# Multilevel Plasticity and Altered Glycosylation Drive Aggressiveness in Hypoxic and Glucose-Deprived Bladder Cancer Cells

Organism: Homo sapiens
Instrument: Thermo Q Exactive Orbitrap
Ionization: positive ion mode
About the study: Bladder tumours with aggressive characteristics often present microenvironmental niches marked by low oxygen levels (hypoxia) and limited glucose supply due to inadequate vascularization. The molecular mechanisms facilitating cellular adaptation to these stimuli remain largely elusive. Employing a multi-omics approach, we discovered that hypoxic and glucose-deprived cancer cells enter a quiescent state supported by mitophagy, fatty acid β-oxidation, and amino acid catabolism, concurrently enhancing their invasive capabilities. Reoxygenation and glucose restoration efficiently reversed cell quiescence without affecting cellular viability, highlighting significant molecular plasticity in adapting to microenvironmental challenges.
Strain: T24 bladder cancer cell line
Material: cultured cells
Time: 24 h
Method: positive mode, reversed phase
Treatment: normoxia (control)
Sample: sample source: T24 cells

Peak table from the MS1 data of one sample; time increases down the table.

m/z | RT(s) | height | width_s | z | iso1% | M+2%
565.4993 | 685 | 9.2e4 | 296 | - | - | -
139.9877 | 685 | 8.5e4 | 47 | - | - | -
757.5543 | 685 | 7.6e4 | 208 | - | - | -
414.4093 | 685 | 6.8e4 | 17 | - | - | -
112.0509 | 685 | 5.9e4 | 11 | - | - | -
213.0232 | 685 | 5.9e4 | 28 | - | - | -
1047.8909 | 685 | 5.7e4 | 9 | - | - | -
214.1261 | 685 | 5.3e4 | 15 | - | - | -
1035.8922 | 685 | 5.2e4 | 9 | - | - | -
554.4467 | 686 | 2.1e5 | 304 | - | - | -
551.4274 | 686 | 1.9e5 | 254 | 1 | 42 | -
754.5339 | 686 | 5.4e4 | 32 | - | - | -
493.4976 | 688 | 2.4e5 | 307 | - | - | -
484.4633 | 688 | 1.2e5 | 285 | - | - | -
563.4265 | 688 | 1.0e5 | 299 | - | - | -
605.4733 | 688 | 8.7e4 | 302 | - | - | -
1037.9074 | 688 | 8.0e4 | 121 | - | - | -
575.4270 | 688 | 6.9e4 | 16 | - | - | -
596.5082 | 688 | 6.8e4 | 62 | - | - | -
603.4579 | 688 | 6.3e4 | 55 | - | - | -
491.4446 | 688 | 6.1e4 | 28 | - | - | -
172.1525 | 688 | 5.5e4 | 94 | - | - | -
763.5926 | 688 | 5.0e4 | 27 | - | - | -
256.2634 | 688 | 5.0e4 | 8 | - | - | -
471.4753 | 688 | 5.0e4 | 20 | - | - | -
111.1172 | 689 | 5.3e4 | 12 | - | - | -
612.5031 | 690 | 1.2e5 | 7 | - | - | -
649.6588 | 690 | 8.8e4 | 98 | - | - | -
496.5085 | 690 | 5.4e4 | 22 | - | - | -
149.9881 | 690 | 5.1e4 | 23 | - | - | -
136.0365 | 692 | 1.8e5 | 11 | - | - | -
539.4833 | 692 | 1.3e5 | 307 | - | - | -
151.1119 | 692 | 5.4e4 | 20 | - | - | -
148.1120 | 692 | 5.0e4 | 35 | - | - | -
150.0434 | 692 | 4.9e4 | 26 | - | - | -
429.3722 | 693 | 1.3e5 | 9 | - | - | -
214.0156 | 693 | 5.9e4 | 8 | - | - | -
534.4591 | 693 | 5.3e4 | 23 | - | - | -
463.4129 | 693 | 5.2e4 | 9 | - | - | -
143.1064 | 693 | 4.7e4 | 23 | - | - | -
161.0960 | 694 | 6.0e4 | 35 | - | - | -
167.1066 | 694 | 5.5e4 | 32 | - | - | -
156.1383 | 694 | 5.5e4 | 94 | - | - | -
512.4760 | 696 | 1.5e5 | 7 | - | - | -
249.1847 | 696 | 1.1e5 | 7 | - | - | -
447.3468 | 696 | 8.3e4 | 13 | - | - | -
555.5146 | 696 | 5.1e4 | 11 | - | - | -
123.0918 | 697 | 1.7e5 | 340 | - | - | -
139.0746 | 697 | 4.5e4 | 13 | - | - | -
543.4985 | 697 | 4.4e4 | 12 | - | - | -
600.5171 | 698 | 1.0e5 | 69 | - | - | -
568.4784 | 698 | 9.3e4 | 7 | - | - | -
606.5252 | 698 | 5.6e4 | 20 | - | - | -
423.3815 | 698 | 4.5e4 | 15 | - | - | -
130.1196 | 698 | 4.3e4 | 11 | - | - | -
427.3780 | 701 | 2.7e5 | 12 | 1 | 28 | -
444.4045 | 701 | 1.3e5 | 12 | - | - | -
412.3936 | 702 | 5.5e4 | 66 | - | - | -
133.1014 | 702 | 5.0e4 | 8 | - | - | -
621.5033 | 702 | 4.8e4 | 12 | - | - | -
136.0380 | 704 | 2.2e5 | 12 | - | - | -
577.4826 | 704 | 5.1e4 | 13 | - | - | -
130.0434 | 704 | 4.9e4 | 31 | - | - | -
449.3968 | 704 | 4.8e4 | 20 | - | - | -
163.1117 | 704 | 4.4e4 | 7 | - | - | -
110.0604 | 704 | 4.1e4 | 23 | - | - | -
135.9807 | 708 | 2.4e5 | 8 | - | - | -
549.4106 | 708 | 5.1e4 | 11 | - | - | -
834.2369 | 708 | 4.9e4 | 5 | - | - | -
532.5179 | 708 | 4.7e4 | 12 | - | - | -
477.4287 | 708 | 4.0e4 | 7 | - | - | -
524.4525 | 709 | 1.3e5 | 13 | - | - | -
371.3154 | 710 | 4.8e4 | 22 | - | - | -
435.3815 | 710 | 4.6e4 | 31 | - | - | -
688.2008 | 712 | 4.4e4 | 13 | - | - | -
809.5848 | 713 | 5.3e4 | 44 | - | - | -
196.1261 | 713 | 4.4e4 | 12 | - | - | -
834.5971 | 713 | 4.2e4 | 15 | - | - | -
664.4556 | 715 | 1.5e5 | 63 | - | - | -
680.4784 | 715 | 1.4e5 | 49 | - | - | -
166.0486 | 715 | 4.1e4 | 18 | - | - | -
418.3465 | 715 | 3.7e4 | 13 | - | - | -
73.0655 | 716 | 4.5e4 | 22 | - | - | -
159.0651 | 716 | 4.2e4 | 12 | - | - | -
121.1014 | 717 | 5.1e4 | 36 | - | - | -
508.5106 | 717 | 5.1e4 | 97 | - | - | -
663.4523 | 719 | 3.0e5 | 61 | - | - | -
138.0279 | 719 | 1.1e5 | 333 | - | - | -
908.2346 | 719 | 9.2e4 | 304 | - | - | -
440.3518 | 719 | 8.3e4 | 5 | - | - | -
681.4815 | 719 | 7.6e4 | 43 | - | - | -
543.4984 | 719 | 5.9e4 | 39 | - | - | -
469.4597 | 719 | 5.5e4 | 94 | - | - | -
174.1199 | 719 | 4.4e4 | 15 | - | - | -
150.0310 | 719 | 4.3e4 | 42 | - | - | -
670.5442 | 720 | 6.1e4 | 7 | - | - | -
213.0232 | 720 | 4.3e4 | 9 | - | - | -
136.0304 | 723 | 2.1e5 | 54 | - | - | -
150.0863 | 723 | 4.6e4 | 8 | - | - | -
480.4273 | 724 | 1.2e5 | 11 | - | - | -
630.5257 | 724 | 5.6e4 | 35 | - | - | -
159.1572 | 724 | 4.9e4 | 28 | - | - | -
126.0914 | 724 | 4.9e4 | 62 | - | - | -
477.4108 | 724 | 4.4e4 | 18 | - | - | -
216.1747 | 724 | 4.4e4 | 12 | - | - | -
628.1934 | 725 | 1.7e5 | 5 | - | - | -
85.0766 | 725 | 7.7e4 | 319 | - | - | -
534.4590 | 725 | 5.3e4 | 16 | - | - | -
161.0960 | 725 | 5.2e4 | 9 | - | - | -
512.4760 | 725 | 5.0e4 | 11 | - | - | -
176.1351 | 725 | 4.9e4 | 51 | - | - | -
813.6166 | 725 | 3.8e4 | 13 | - | - | -
832.2373 | 727 | 8.6e4 | 292 | - | - | -
136.0380 | 728 | 2.3e5 | 24 | - | - | -
107.0859 | 728 | 5.5e4 | 27 | - | - | -
532.5183 | 728 | 5.0e4 | 12 | - | - | -
491.4448 | 728 | 4.5e4 | 9 | - | - | -
548.5179 | 729 | 4.5e4 | 13 | - | - | -
215.1252 | 731 | 8.4e4 | 35 | - | - | -
578.4440 | 731 | 4.8e4 | 11 | - | - | -
151.0368 | 731 | 4.7e4 | 26 | - | - | -
626.5195 | 732 | 5.3e4 | 8 | - | - | -
549.4103 | 732 | 4.9e4 | 31 | - | - | -
136.0320 | 733 | 1.4e5 | 39 | - | - | -
618.5632 | 733 | 6.0e4 | 57 | - | - | -
204.1019 | 733 | 5.2e4 | 34 | - | - | -
121.9663 | 733 | 5.1e4 | 44 | - | - | -
761.2188 | 733 | 5.0e4 | 32 | - | - | -
109.0845 | 733 | 4.5e4 | 13 | - | - | -
496.5087 | 733 | 4.4e4 | 9 | - | - | -
174.1356 | 733 | 4.4e4 | 13 | - | - | -
833.2381 | 735 | 6.2e4 | 228 | - | - | -
489.4110 | 735 | 5.3e4 | 58 | - | - | -
163.1117 | 735 | 4.6e4 | 18 | - | - | -
572.5390 | 735 | 3.7e4 | 8 | - | - | -
518.4712 | 736 | 6.1e4 | 74 | - | - | -
533.5284 | 736 | 5.6e4 | 51 | - | - | -
834.2373 | 736 | 5.3e4 | 22 | - | - | -
493.4596 | 736 | 4.1e4 | 7 | - | - | -
256.1752 | 737 | 7.0e4 | 194 | - | - | -
592.4600 | 737 | 5.9e4 | 24 | - | - | -
435.3816 | 737 | 5.2e4 | 18 | - | - | -
441.4284 | 737 | 4.9e4 | 9 | - | - | -
571.4530 | 737 | 4.7e4 | 27 | - | - | -
584.4911 | 739 | 6.5e4 | 209 | - | - | -
581.5140 | 739 | 6.3e4 | 50 | - | - | -
174.0918 | 739 | 5.3e4 | 13 | - | - | -
484.4875 | 739 | 5.0e4 | 38 | - | - | -
449.3973 | 739 | 4.9e4 | 9 | - | - | -
579.4585 | 740 | 2.4e5 | 319 | - | - | -
239.1488 | 740 | 2.4e5 | 321 | - | - | -
460.3936 | 740 | 9.8e4 | 319 | - | - | -
444.3623 | 740 | 9.4e4 | 237 | - | - | -
692.5205 | 740 | 7.7e4 | 112 | - | - | -
481.4601 | 740 | 6.9e4 | 19 | - | - | -
139.9876 | 740 | 6.2e4 | 30 | - | - | -
616.5101 | 740 | 5.9e4 | 75 | - | - | -
130.1642 | 740 | 4.9e4 | 11 | - | - | -
524.4533 | 742 | 7.0e4 | 9 | - | - | -
532.5178 | 742 | 4.9e4 | 15 | - | - | -
621.5038 | 742 | 4.8e4 | 13 | - | - | -
127.1119 | 742 | 4.6e4 | 34 | - | - | -
595.4888 | 743 | 1.5e5 | 304 | - | - | -
136.0086 | 743 | 6.1e4 | 24 | - | - | -
515.4820 | 744 | 1.7e5 | 323 | - | - | -
600.4810 | 744 | 6.3e4 | 216 | - | - | -
594.5243 | 744 | 6.2e4 | 51 | - | - | -
512.4759 | 744 | 6.2e4 | 31 | - | - | -
555.5147 | 744 | 5.6e4 | 9 | - | - | -
578.4432 | 744 | 5.2e4 | 12 | - | - | -
457.4594 | 744 | 4.8e4 | 38 | - | - | -
159.1572 | 744 | 4.7e4 | 18 | - | - | -
564.4802 | 746 | 2.6e5 | 319 | - | - | -
536.5384 | 746 | 9.9e4 | 303 | - | - | -
511.4509 | 746 | 6.6e4 | 89 | - | - | -
534.4590 | 746 | 6.5e4 | 34 | - | - | -
618.5251 | 746 | 5.1e4 | 50 | - | - | -
149.9884 | 746 | 4.8e4 | 35 | - | - | -
544.5116 | 747 | 1.6e5 | 281 | - | - | -
592.5110 | 747 | 1.4e5 | 283 | - | - | -
776.5781 | 747 | 5.7e4 | 61 | - | - | -
214.1260 | 747 | 5.5e4 | 18 | - | - | -
546.5243 | 747 | 5.3e4 | 34 | - | - | -
509.4563 | 747 | 4.7e4 | 9 | - | - | -
572.5382 | 747 | 4.5e4 | 12 | - | - | -
121.0511 | 748 | 3.0e5 | 287 | - | - | -
806.5667 | 748 | 1.4e5 | 105 | 1 | 55 | -
139.0807 | 748 | 1.2e5 | 294 | - | - | -
350.3414 | 748 | 1.1e5 | 7 | - | - | -
832.5818 | 748 | 1.0e5 | 101 | - | - | -
431.3515 | 748 | 9.9e4 | 61 | - | - | -
84.5089 | 748 | 6.2e4 | 70 | - | - | -
705.5805 | 748 | 5.6e4 | 67 | - | - | -
251.0467 | 748 | 4.5e4 | 17 | - | - | -
367.3356 | 750 | 2.3e5 | 7 | - | - | -
136.0023 | 750 | 1.4e5 | 9 | - | - | -
524.5185 | 750 | 6.6e4 | 48 | - | - | -
244.1905 | 750 | 5.8e4 | 19 | - | - | -
589.5004 | 750 | 5.8e4 | 47 | - | - | -
480.4843 | 750 | 5.4e4 | 22 | - | - | -
596.4909 | 750 | 4.5e4 | 12 | - | - | -
792.5866 | 751 | 4.4e4 | 8 | - | - | -
136.0373 | 752 | 2.3e5 | 15 | - | - | -
603.4576 | 752 | 5.3e4 | 30 | - | - | -
177.1023 | 754 | 6.1e4 | 81 | - | - | -
523.4723 | 754 | 5.2e4 | 16 | - | - | -
414.4093 | 754 | 4.3e4 | 31 | - | - | -
261.1482 | 756 | 2.3e5 | 7 | - | - | -
804.5469 | 756 | 1.3e5 | 8 | - | - | -
464.3730 | 756 | 1.3e5 | 5 | - | - | -
134.0602 | 756 | 7.6e4 | 16 | - | - | -
150.0862 | 756 | 5.0e4 | 54 | - | - | -
560.5387 | 756 | 4.1e4 | 11 | - | - | -
136.0387 | 758 | 1.4e5 | 19 | - | - | -
397.2919 | 758 | 1.2e5 | 7 | - | - | -
133.1013 | 758 | 5.4e4 | 30 | - | - | -
496.5085 | 758 | 4.8e4 | 17 | - | - | -
148.1120 | 758 | 4.5e4 | 55 | - | - | -
270.3151 | 758 | 4.1e4 | 11 | - | - | -
577.4986 | 759 | 7.3e4 | 269 | - | - | -
425.3046 | 760 | 9.9e4 | 5 | - | - | -
184.0731 | 760 | 6.5e4 | 54 | - | - | -
492.4323 | 760 | 5.7e4 | 48 | - | - | -
477.4657 | 760 | 4.7e4 | 30 | - | - | -
834.5951 | 760 | 4.5e4 | 24 | - | - | -
130.1227 | 762 | 8.2e4 | 43 | - | - | -
594.5248 | 762 | 5.2e4 | 20 | - | - | -
121.9663 | 762 | 4.4e4 | 5 | - | - | -
388.3418 | 763 | 1.8e5 | 7 | - | - | -
719.5395 | 763 | 8.7e4 | 106 | - | - | -
245.1358 | 763 | 6.2e4 | 23 | - | - | -
259.1903 | 763 | 5.6e4 | 8 | - | - | -
130.1987 | 763 | 4.5e4 | 54 | - | - | -
630.5251 | 763 | 4.0e4 | 11 | - | - | -
174.1893 | 763 | 3.8e4 | 7 | - | - | -
538.4673 | 764 | 1.2e5 | 85 | - | - | -
833.5849 | 764 | 6.0e4 | 63 | - | - | -
161.0961 | 764 | 4.6e4 | 13 | - | - | -
555.5149 | 764 | 4.5e4 | 15 | - | - | -
592.4607 | 766 | 5.4e4 | 7 | - | - | -
603.4579 | 766 | 5.3e4 | 42 | - | - | -
206.0997 | 766 | 5.3e4 | 20 | - | - | -
150.0434 | 767 | 5.3e4 | 77 | - | - | -
130.1642 | 767 | 5.2e4 | 19 | - | - | -
136.0044 | 768 | 2.2e5 | 9 | - | - | -
578.4440 | 768 | 4.8e4 | 12 | - | - | -
586.4659 | 768 | 4.7e4 | 88 | - | - | -
127.1120 | 768 | 4.4e4 | 9 | - | - | -
159.0652 | 768 | 4.3e4 | 17 | - | - | -
136.0103 | 770 | 6.7e4 | 9 | - | - | -
412.3935 | 770 | 5.6e4 | 65 | - | - | -
577.4825 | 770 | 4.9e4 | 12 | - | - | -
614.1787 | 771 | 8.1e4 | 85 | - | - | -
767.5742 | 771 | 5.7e4 | 35 | - | - | -
133.1014 | 771 | 4.9e4 | 42 | - | - | -
543.4983 | 771 | 4.9e4 | 24 | - | - | -
136.0374 | 772 | 1.9e5 | 9 | - | - | -
585.4682 | 772 | 4.7e4 | 20 | - | - | -
164.1070 | 772 | 4.4e4 | 11 | - | - | -
86.0970 | 774 | 4.8e4 | 42 | - | - | -
591.4985 | 775 | 7.3e4 | 265 | - | - | -
571.4527 | 775 | 4.6e4 | 9 | - | - | -
312.3258 | 776 | 1.4e5 | 7 | - | - | -
151.0367 | 776 | 4.8e4 | 31 | - | - | -
130.0434 | 776 | 4.7e4 | 20 | - | - | -
484.4874 | 776 | 4.4e4 | 9 | - | - | -
139.9876 | 776 | 4.1e4 | 13 | - | - | -
437.3972 | 776 | 3.9e4 | 15 | - | - | -
136.0045 | 778 | 2.1e5 | 12 | - | - | -
834.5927 | 778 | 1.1e5 | 16 | - | - | -
604.5111 | 778 | 8.4e4 | 165 | - | - | -
688.1974 | 778 | 6.3e4 | 205 | - | - | -
532.5176 | 778 | 6.0e4 | 169 | - | - | -
136.0405 | 779 | 1.6e5 | 5 | - | - | -
724.5251 | 779 | 5.8e4 | 42 | - | - | -
186.2217 | 781 | 4.0e4 | 9 | - | - | -
314.1463 | 782 | 5.2e4 | 28 | - | - | -
523.4722 | 782 | 5.1e4 | 17 | - | - | -
1037.9069 | 782 | 4.7e4 | 50 | - | - | -
514.4841 | 783 | 4.8e4 | 8 | - | - | -
447.3815 | 783 | 4.7e4 | 17 | - | - | -
453.4284 | 783 | 4.6e4 | 48 | - | - | -
512.4759 | 785 | 5.6e4 | 26 | - | - | -
435.3816 | 785 | 5.0e4 | 28 | - | - | -
110.0604 | 785 | 4.8e4 | 9 | - | - | -
510.5028 | 785 | 4.5e4 | 22 | - | - | -
164.1071 | 785 | 4.2e4 | 8 | - | - | -
114.1109 | 786 | 1.1e5 | 318 | - | - | -
136.0341 | 786 | 9.6e4 | 23 | - | - | -
156.0515 | 786 | 9.5e4 | 303 | - | - | -
136.0652 | 787 | 2.4e5 | 9 | - | - | -
149.0599 | 787 | 4.8e4 | 16 | - | - | -
172.1525 | 787 | 4.1e4 | 5 | - | - | -
433.3660 | 787 | 3.8e4 | 11 | - | - | -
909.2349 | 789 | 7.1e4 | 304 | - | - | -
533.4549 | 790 | 2.2e5 | 210 | - | - | -
760.2188 | 790 | 1.1e5 | 294 | - | - | -
443.4440 | 791 | 5.2e4 | 24 | - | - | -
614.4970 | 791 | 5.2e4 | 18 | - | - | -
538.5191 | 793 | 8.6e4 | 17 | - | - | -
130.1227 | 793 | 8.3e4 | 69 | - | - | -
520.5124 | 793 | 7.8e4 | 116 | - | - | -
596.4908 | 793 | 5.9e4 | 13 | - | - | -
704.5229 | 793 | 5.9e4 | 19 | - | - | -
763.5922 | 793 | 5.4e4 | 67 | - | - | -
174.0916 | 793 | 5.3e4 | 48 | - | - | -
414.4093 | 793 | 5.3e4 | 28 | - | - | -
520.4864 | 793 | 5.3e4 | 16 | - | - | -
456.3623 | 793 | 5.1e4 | 8 | - | - | -
477.4287 | 793 | 5.0e4 | 20 | - | - | -
621.5024 | 793 | 4.5e4 | 16 | - | - | -
174.1199 | 793 | 3.5e4 | 9 | - | - | -
150.0861 | 794 | 4.4e4 | 15 | - | - | -
195.0652 | 794 | 4.3e4 | 16 | - | - | -
130.1986 | 794 | 4.1e4 | 16 | - | - | -
136.0054 | 795 | 2.2e5 | 16 | - | - | -
718.5361 | 795 | 1.7e5 | 117 | - | - | -
555.4988 | 795 | 1.1e5 | 318 | - | - | -
910.2341 | 795 | 7.3e4 | 295 | - | - | -
150.0432 | 795 | 4.1e4 | 7 | - | - | -
136.0375 | 797 | 3.1e5 | 5 | - | - | -
619.4877 | 797 | 5.4e4 | 108 | - | - | -
630.5258 | 797 | 4.7e4 | 40 | - | - | -
85.0848 | 797 | 4.5e4 | 17 | - | - | -
215.1252 | 798 | 8.6e4 | 162 | - | - | -
256.2633 | 798 | 6.9e4 | 7 | - | - | -
761.2190 | 798 | 6.0e4 | 169 | - | - | -
1049.9077 | 798 | 5.5e4 | 65 | - | - | -
121.0651 | 798 | 5.3e4 | 40 | - | - | -
477.4656 | 798 | 4.8e4 | 9 | - | - | -
130.0434 | 798 | 4.0e4 | 12 | - | - | -
136.0323 | 801 | 1.0e5 | 46 | - | - | -
585.4679 | 801 | 4.4e4 | 16 | - | - | -
120.1021 | 802 | 2.3e5 | 228 | - | - | -
538.1444 | 802 | 1.7e5 | 8 | 1 | 49 | -
724.5260 | 802 | 5.5e4 | 8 | - | - | -
531.4418 | 802 | 4.6e4 | 13 | - | - | -
135.0133 | 803 | 5.4e4 | 7 | - | - | -
121.1014 | 803 | 5.3e4 | 50 | - | - | -
116.0708 | 803 | 4.5e4 | 12 | - | - | -
559.4524 | 805 | 6.6e4 | 9 | - | - | -
186.2217 | 805 | 4.3e4 | 15 | - | - | -
171.1380 | 805 | 4.2e4 | 8 | - | - | -
518.4714 | 806 | 4.6e4 | 22 | - | - | -
244.1905 | 807 | 4.9e4 | 36 | - | - | -
477.4104 | 807 | 3.9e4 | 8 | - | - | -
111.1171 | 807 | 3.8e4 | 16 | - | - | -
578.4958 | 809 | 2.7e5 | 307 | - | - | -
136.0381 | 809 | 2.1e5 | 26 | - | - | -
590.4957 | 809 | 1.7e5 | 277 | - | - | -
537.5065 | 809 | 1.5e5 | 40 | - | - | -
557.5145 | 809 | 1.0e5 | 290 | - | - | -
594.5253 | 809 | 6.5e4 | 57 | - | - | -
535.4515 | 809 | 6.3e4 | 35 | - | - | -
606.5255 | 809 | 5.7e4 | 205 | - | - | -
465.4285 | 809 | 5.1e4 | 55 | - | - | -
545.5315 | 809 | 4.6e4 | 8 | - | - | -
509.4569 | 809 | 4.3e4 | 9 | - | - | -
833.5856 | 809 | 4.2e4 | 7 | - | - | -
213.0231 | 809 | 3.7e4 | 9 | - | - | -
602.4952 | 810 | 9.4e4 | 300 | - | - | -
548.5387 | 810 | 7.6e4 | 260 | - | - | -
589.5004 | 810 | 6.0e4 | 119 | - | - | -
470.3783 | 810 | 5.0e4 | 8 | - | - | -
482.4054 | 810 | 4.7e4 | 15 | - | - | -
679.4288 | 811 | 5.8e4 | 61 | - | - | -
172.1525 | 811 | 5.3e4 | 123 | - | - | -
596.5084 | 811 | 5.0e4 | 7 | - | - | -
449.3972 | 811 | 4.1e4 | 19 | - | - | -
174.1356 | 811 | 4.1e4 | 24 | - | - | -
161.1324 | 811 | 3.9e4 | 9 | - | - | -
538.1620 | 811 | 3.7e4 | 16 | - | - | -
456.3624 | 813 | 6.3e4 | 93 | - | - | -
176.1350 | 813 | 5.4e4 | 170 | - | - | -
555.5147 | 813 | 5.3e4 | 35 | - | - | -
443.4438 | 813 | 5.0e4 | 31 | - | - | -
689.4961 | 814 | 9.5e4 | 7 | - | - | -
149.0599 | 816 | 4.5e4 | 9 | - | - | -
759.2196 | 817 | 1.4e5 | 294 | - | - | -
484.4876 | 817 | 4.8e4 | 26 | - | - | -
151.1118 | 817 | 4.7e4 | 24 | - | - | -
469.4597 | 817 | 4.6e4 | 26 | - | - | -
689.5576 | 820 | 6.4e4 | 144 | - | - | -
121.9663 | 820 | 4.7e4 | 16 | - | - | -
150.0433 | 820 | 4.7e4 | 15 | - | - | -
510.5028 | 820 | 4.4e4 | 9 | - | - | -
614.4966 | 820 | 3.8e4 | 9 | - | - | -
403.3568 | 821 | 1.2e5 | 8 | - | - | -
526.4683 | 821 | 5.9e4 | 67 | - | - | -
437.3968 | 821 | 5.1e4 | 19 | - | - | -
172.1155 | 821 | 4.9e4 | 46 | - | - | -
520.4865 | 821 | 4.9e4 | 44 | - | - | -
130.1641 | 821 | 4.5e4 | 30 | - | - | -
745.5552 | 822 | 7.9e4 | 113 | - | - | -
520.5156 | 822 | 5.2e4 | 28 | - | - | -
572.5389 | 822 | 5.1e4 | 43 | - | - | -
1037.9063 | 822 | 4.5e4 | 15 | - | - | -
151.0368 | 822 | 4.4e4 | 8 | - | - | -
150.0861 | 822 | 4.1e4 | 32 | - | - | -
499.4508 | 824 | 4.8e4 | 13 | - | - | -
